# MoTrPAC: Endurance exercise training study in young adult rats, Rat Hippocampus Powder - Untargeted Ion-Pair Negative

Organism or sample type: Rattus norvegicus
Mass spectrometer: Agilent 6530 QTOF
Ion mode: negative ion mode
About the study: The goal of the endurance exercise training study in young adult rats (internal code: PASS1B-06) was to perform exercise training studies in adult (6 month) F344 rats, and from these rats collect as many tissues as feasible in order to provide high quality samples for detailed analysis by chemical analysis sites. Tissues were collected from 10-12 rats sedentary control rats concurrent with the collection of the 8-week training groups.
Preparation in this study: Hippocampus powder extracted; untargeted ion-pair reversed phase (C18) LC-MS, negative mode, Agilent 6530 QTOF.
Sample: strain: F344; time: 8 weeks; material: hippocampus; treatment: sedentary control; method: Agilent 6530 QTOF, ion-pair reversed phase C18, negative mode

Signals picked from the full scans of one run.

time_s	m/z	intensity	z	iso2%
595	1143.972	1.6e3	1	-
595	706.986	1.4e3	-	-
595	773.082	1.3e3	-	-
595	716.933	1.3e3	-	-
595	1084.924	1.2e3	-	-
595	1147.052	1.2e3	-	-
595	999.229	1.0e3	-	-
595	794.020	9.9e2	-	-
596	781.037	2.9e3	-	-
596	530.008	2.1e3	-	-
596	1021.082	1.9e3	1	-
596	1171.962	1.9e3	-	-
596	730.976	1.8e3	-	-
596	441.042	1.6e3	-	-
596	905.964	1.4e3	-	-
596	545.972	1.1e3	-	-
596	1126.405	1.1e3	-	-
597	681.073	2.6e3	-	-
597	369.000	2.4e3	-	-
597	868.071	2.3e3	-	-
597	826.037	1.8e3	-	-
597	1179.987	1.2e3	-	-
597	918.996	1.0e3	-	-
597	1034.124	9.7e2	-	-
598	693.001	4.3e3	-	-
598	1158.009	2.7e3	1	25
598	1120.028	2.3e3	1	-
598	532.983	1.9e3	-	-
598	972.531	1.9e3	-	-
598	1022.951	1.7e3	-	-
598	951.142	1.2e3	-	-
598	1054.978	1.2e3	-	-
598	831.965	1.1e3	-	-
598	891.014	1.1e3	-	-
598	714.988	1.1e3	-	-
599	1109.984	4.1e3	-	-
599	1088.003	3.6e3	1	-
599	1175.035	2.9e3	-	-
599	682.956	2.0e3	-	-
599	818.010	1.9e3	-	-
599	1142.011	1.7e3	1	-
599	485.102	1.6e3	-	-
599	1111.001	1.4e3	-	-
599	690.984	1.3e3	-	-
599	986.098	1.1e3	-	-
599	1002.007	9.8e2	-	-
600	897.014	4.0e3	1	-
600	769.989	3.5e3	-	-
600	1197.019	2.1e3	1	-
600	802.014	2.0e3	-	-
600	1131.971	1.7e3	-	-
600	670.960	1.6e3	-	-
600	552.997	1.6e3	-	-
600	791.972	1.5e3	-	-
600	1023.987	1.2e3	-	-
600	674.987	1.0e3	-	-
600	839.989	1.0e3	-	-
600	642.963	9.4e2	-	-
601	405.029	3.5e3	-	-
601	662.010	2.6e3	1	-
601	980.929	9.7e2	-	-
601	673.968	9.7e2	-	-
602	518.085	2.1e3	-	-
604	674.084	1.1e3	-	-
605	662.157	4.4e3	1	-
605	604.105	1.9e3	1	-
607	720.143	2.2e3	1	23
607	916.211	1.6e3	1	-
607	130.944	1.0e3	-	-
608	944.490	9.6e2	-	-
609	999.557	1.6e3	1	29
609	1035.535	1.0e3	-	-
610	888.347	1.1e3	-	-
610	360.086	1.0e3	-	-
611	404.131	2.7e3	-	-
611	633.125	1.2e3	-	-
612	678.984	3.2e3	1	-
612	700.967	2.4e3	-	-
612	722.947	1.1e3	-	-
613	338.988	1.8e3	-	-
613	766.108	1.3e3	-	-
614	426.112	1.8e3	-	-
615	1043.584	1.5e3	1	-
615	565.144	1.2e3	-	-
616	217.065	4.1e3	-	-
616	762.083	2.5e3	-	-
616	762.168	2.5e3	1	20
616	435.138	2.3e3	1	-
616	299.069	2.2e3	-	-
616	726.173	1.9e3	-	-
616	806.046	1.2e3	-	-
616	784.151	9.6e2	-	-
617	784.065	2.3e3	1	-
617	302.043	1.8e3	-	-
617	889.146	1.6e3	1	-
617	457.119	1.5e3	-	-
617	551.033	1.3e3	-	-
618	867.162	2.1e3	1	-
618	466.051	1.8e3	-	-
618	871.098	1.5e3	-	-
618	849.116	1.5e3	1	-
618	911.128	1.3e3	1	-
618	1071.212	9.9e2	-	-
618	527.970	9.9e2	-	-
619	909.378	2.8e3	1	21
619	893.083	1.1e3	-	-
619	1079.561	1.1e3	-	-
619	1185.600	9.6e2	1	-
620	869.497	4.6e3	1	19
620	1087.612	1.8e3	1	-
620	734.158	1.2e3	-	-
620	1123.586	1.2e3	1	55
621	734.162	1.5e3	-	-
622	748.160	4.7e3	-	-
622	705.150	9.7e2	-	-
623	953.516	5.1e3	1	-
623	1043.158	2.7e3	1	-
623	683.166	2.2e3	1	-
623	770.143	2.0e3	-	-
623	572.220	1.5e3	1	-
623	774.075	1.3e3	-	-
623	1065.141	1.2e3	-	-
623	1074.230	1.1e3	-	-
623	711.109	1.1e3	-	-
623	659.104	1.0e3	-	-
624	289.068	3.9e3	-	-
624	388.062	3.6e3	1	-
624	650.146	3.6e3	-	-
624	752.094	3.1e3	1	-
624	730.112	3.0e3	1	-
624	410.043	3.0e3	-	-
624	963.194	2.5e3	1	-
624	637.122	2.4e3	-	-
624	991.136	1.8e3	1	-
624	1100.149	1.4e3	-	-
624	969.151	1.1e3	-	-
624	798.344	1.1e3	1	-
624	771.095	1.0e3	-	-
624	820.322	9.6e2	-	-
624	407.068	9.4e2	-	-
625	1021.175	5.1e3	1	-
625	695.103	4.2e3	1	12
625	1078.166	4.0e3	1	-
625	593.157	3.6e3	1	-
625	941.212	3.5e3	1	-
625	403.009	3.4e3	1	-
625	933.247	3.1e3	1	-
625	667.105	3.0e3	1	-
625	749.114	2.9e3	1	-
625	146.046	2.8e3	-	-
625	949.212	2.7e3	1	-
625	1056.186	2.4e3	1	29
625	727.131	2.3e3	1	-
625	128.036	2.3e3	-	-
625	976.218	2.3e3	-	-
625	1015.162	2.2e3	-	-
625	665.062	2.0e3	-	-
625	1188.442	1.8e3	1	-
625	1097.170	1.7e3	-	-
625	1166.460	1.6e3	-	-
625	998.199	1.6e3	-	-
625	848.057	1.5e3	-	-
625	1076.190	1.4e3	-	-
625	643.079	1.2e3	-	-
625	1053.199	1.1e3	-	-
625	1180.117	1.0e3	-	-
625	495.020	9.9e2	-	-
626	347.048	4.0e3	-	-
626	96.010	2.5e3	-	-
626	790.169	2.4e3	1	25
626	832.060	2.2e3	-	-
626	68.162	2.0e3	-	-
626	68.328	1.8e3	-	-
626	68.245	1.8e3	-	-
626	226.037	1.7e3	-	-
626	1158.132	1.6e3	1	-
626	68.079	1.4e3	-	-
626	862.369	1.1e3	-	-
626	1072.179	1.1e3	-	-
626	840.389	1.1e3	1	-
626	1146.393	1.1e3	1	-
626	68.410	9.7e2	-	-
627	1013.183	2.0e3	1	-
627	823.153	1.6e3	1	-
627	432.025	9.9e2	-	-
628	913.521	1.8e3	1	-
628	1131.635	1.7e3	1	-
628	1035.163	1.5e3	-	-
628	916.497	1.4e3	-	-
628	812.150	1.1e3	-	-
629	1114.209	4.7e3	1	23
629	1136.195	3.3e3	1	-
629	1013.175	2.0e3	1	-
630	997.543	2.9e3	-	-
630	587.097	2.4e3	1	-
630	1158.168	1.6e3	-	-
630	743.027	9.7e2	-	-
631	810.121	4.6e3	1	-
631	832.102	3.2e3	1	-
631	693.190	3.0e3	1	-
631	671.207	2.6e3	-	-
631	1000.517	2.1e3	1	-
631	1194.143	1.0e3	1	-
632	969.103	3.4e3	1	-
632	695.282	2.2e3	-	-
632	709.089	2.0e3	1	-
632	862.889	1.2e3	-	-
632	854.082	1.1e3	-	-
633	947.122	4.9e3	1	16
633	852.173	4.7e3	1	-
633	445.060	4.0e3	1	-
633	569.027	2.8e3	-	-
633	991.085	2.5e3	1	-
633	830.190	2.3e3	1	21
633	818.865	1.8e3	2	-
633	1175.662	1.7e3	1	42
633	506.027	1.6e3	-	-
633	937.148	1.5e3	-	-
633	874.153	1.5e3	-	-
633	1082.382	1.2e3	-	-
634	427.137	5.2e3	1	-
634	61.989	4.4e3	-	-
634	795.260	4.0e3	1	19
634	798.238	1.8e3	1	-
634	654.004	1.7e3	-	-
634	591.143	1.5e3	-	-
634	957.549	1.2e3	1	-
635	515.090	1.4e3	-	-
635	610.112	1.2e3	-	-
635	1013.068	1.2e3	-	-
635	841.380	1.1e3	-	-
636	509.142	2.8e3	1	-
636	1044.546	1.5e3	1	34
636	432.125	1.2e3	-	-
636	940.002	9.8e2	-	-
637	1041.569	2.3e3	1	27
637	1086.061	1.0e3	-	-
638	622.991	3.2e3	-	-
638	521.984	1.9e3	-	-
638	686.038	1.5e3	-	-
638	685.988	1.3e3	-	-
638	792.948	1.1e3	-	-
638	645.012	1.6e3	-	-
638	707.970	1.3e3	-	-
638	790.131	9.8e2	1	-
639	708.123	3.8e3	-	-
639	793.100	1.9e3	1	-
639	59.014	1.3e3	-	-
639	1088.570	1.1e3	1	-
639	847.138	9.4e2	-	-
640	665.154	3.0e3	1	-
640	771.116	1.4e3	-	-
641	1035.173	2.8e3	1	25
641	771.071	1.3e3	-	-
642	1057.155	1.9e3	-	-
642	891.112	1.6e3	1	-
642	463.113	1.3e3	-	-
642	910.117	1.1e3	-	-
642	533.175	9.6e2	-	-
643	828.114	1.5e3	1	-
643	869.127	1.2e3	1	-
644	482.962	9.8e2	-	-
645	621.038	2.3e3	1	-
645	1096.577	1.1e3	-	-
647	638.031	2.7e3	1	-
647	813.903	1.3e3	-	-
647	1072.107	1.0e3	-	-
648	1006.163	2.8e3	1	-
648	342.044	2.0e3	-	-
648	1050.129	1.9e3	-	-
648	729.059	1.5e3	1	-
648	835.914	1.1e3	2	-
648	775.178	1.1e3	-	-
649	707.076	3.6e3	1	-
649	1028.146	3.1e3	1	-
649	1192.087	1.9e3	1	-
649	432.126	1.2e3	-	-
649	827.058	1.1e3	-	-
649	914.982	1.0e3	-	-
650	871.021	4.3e3	1	12
650	893.002	2.4e3	1	-
650	302.052	1.9e3	-	-
650	882.977	9.4e2	-	-
651	1012.983	2.0e3	1	-
651	755.075	1.8e3	1	-
651	549.951	1.4e3	-	-
652	1034.967	2.1e3	1	-
652	612.947	1.4e3	-	-
652	1056.946	1.1e3	-	-
653	728.153	2.6e3	1	-
655	768.182	1.2e3	-	-
657	674.029	1.8e3	1	-
658	790.164	1.3e3	-	-
660	662.215	1.4e3	-	-
661	748.116	9.8e2	-	-
671	194.989	3.2e3	-	-
671	130.993	1.7e3	-	-
672	132.924	3.1e3	-	-
672	459.192	2.0e3	-	-
672	377.190	1.8e3	-	-
673	115.921	2.3e3	-	-
673	84.991	1.9e3	-	-
674	178.978	3.0e3	-	-
674	443.181	1.4e3	-	-
675	1146.070	2.9e3	1	26
675	112.986	2.6e3	-	-
675	241.012	1.7e3	-	-
675	1109.124	1.4e3	-	-
675	1168.050	1.1e3	1	-
675	1149.077	1.0e3	-	-
676	226.995	2.3e3	-	-
676	1127.096	2.1e3	1	58
676	1082.167	1.9e3	2	-
676	1093.658	1.5e3	1	-
676	1104.148	1.0e3	1	-
677	1159.102	5.1e3	1	23
677	838.131	2.2e3	1	-
677	1131.101	1.1e3	1	-
678	535.085	1.2e3	2	-
680	131.945	1.2e3	-	-
681	999.321	1.9e3	1	-
681	722.342	1.2e3	-	-
681	908.047	1.1e3	-	-
681	161.914	1.1e3	-	-
681	1084.299	1.0e3	-	-
682	982.024	2.5e3	-	-
682	892.072	1.6e3	-	-
683	1106.280	1.4e3	-	-
683	1015.007	1.4e3	-	-
683	930.029	9.8e2	-	-
686	116.928	1.0e3	-	-
687	852.087	1.6e3	-	-
687	937.060	1.3e3	-	-
688	830.100	4.3e3	1	16
688	1022.035	1.3e3	-	-
690	99.926	1.1e3	-	-
690	910.149	1.1e3	-	-
690	915.076	9.9e2	-	-
691	366.265	3.9e3	1	-
691	402.297	2.0e3	1	-
691	339.301	1.1e3	-	-
691	119.035	9.7e2	-	-
693	372.214	3.0e3	1	-
693	399.323	2.9e3	1	-
694	59.015	2.5e3	-	-
694	612.249	2.2e3	1	-
694	882.085	1.0e3	-	-
696	100.934	2.2e3	-	-
697	395.150	1.1e3	-	-
700	212.979	5.1e3	-	-
700	477.184	2.3e3	1	-
700	168.990	1.9e3	-	-
700	259.001	1.3e3	-	-
704	825.294	1.2e3	1	-
709	357.312	1.7e3	-	-
712	485.335	1.1e3	-	-
714	339.302	3.5e3	-	-
714	180.989	1.4e3	-	-
715	244.986	1.9e3	-	-
716	276.991	9.9e2	-	-
717	343.260	1.3e3	-	-
717	509.190	1.1e3	-	-
717	808.599	1.1e3	-	-
717	340.304	9.8e2	-	-
719	996.742	1.8e3	-	-
720	1081.720	1.8e3	-	-
721	1166.696	1.3e3	-	-
724	656.831	1.8e3	-	-
724	911.764	1.5e3	-	-
724	571.854	1.4e3	-	-
725	357.312	1.1e3	-	-
726	826.786	1.8e3	-	-
727	1141.342	3.2e3	1	37
727	432.272	3.0e3	1	-
727	1163.325	1.5e3	1	44
727	486.878	1.4e3	-	-
727	836.150	9.8e2	-	-
728	741.810	2.0e3	-	-
728	401.899	1.6e3	-	-
730	387.026	1.3e3	-	-
731	636.010	1.0e3	-	-
731	390.001	9.8e2	-	-
732	551.032	1.4e3	-	-
732	633.034	1.1e3	-	-
733	389.240	1.0e3	-	-
734	669.007	1.4e3	-	-
734	627.020	1.3e3	-	-
734	119.036	1.1e3	-	-
735	465.988	2.1e3	-	-
735	507.976	1.4e3	-	-
735	430.329	1.3e3	1	-
735	709.020	1.1e3	-	-
736	545.017	2.0e3	1	-
736	547.991	1.6e3	-	-
736	505.002	1.6e3	-	-
736	422.999	1.5e3	-	-
736	662.994	1.3e3	-	-
736	671.981	1.2e3	-	-
736	456.995	9.8e2	-	-
737	580.991	1.6e3	-	-
